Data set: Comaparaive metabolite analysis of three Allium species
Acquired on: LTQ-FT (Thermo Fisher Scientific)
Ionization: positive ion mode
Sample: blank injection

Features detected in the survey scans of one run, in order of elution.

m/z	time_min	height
308.269	18.57	1.0e4
266.232	18.60	5.0e4
432.020	18.60	3.9e4
236.184	18.60	3.3e4
359.748	18.60	1.7e4
388.011	18.60	1.3e4
1147.753	18.60	1.2e4
357.061	18.63	4.2e4
460.033	18.63	3.5e4
215.849	18.63	1.4e4
282.101	18.66	3.5e4
810.894	18.66	2.9e4
235.183	18.66	1.9e4
242.074	18.66	1.6e4
386.019	18.66	1.2e4
378.042	18.66	8.3e3
142.097	18.69	4.3e4
223.064	18.69	2.3e4
419.190	18.69	1.6e4
315.093	18.72	4.3e4
534.052	18.72	1.8e4
190.071	18.72	1.6e4
269.809	18.72	1.5e4
308.995	18.75	1.5e4
198.185	18.77	1.8e4
307.998	18.83	2.1e4
376.045	18.83	1.2e4
613.932	18.86	2.4e4
540.946	18.86	2.1e4
267.236	18.86	1.5e4
389.111	18.86	1.1e4
142.097	18.92	3.3e4
1103.700	18.95	1.4e4
612.166	18.95	1.1e4
613.163	18.97	1.5e4
433.020	18.97	9.1e3
249.206	19.00	2.4e4
274.006	19.03	3.3e4
818.411	19.03	1.6e4
630.189	19.09	2.0e4
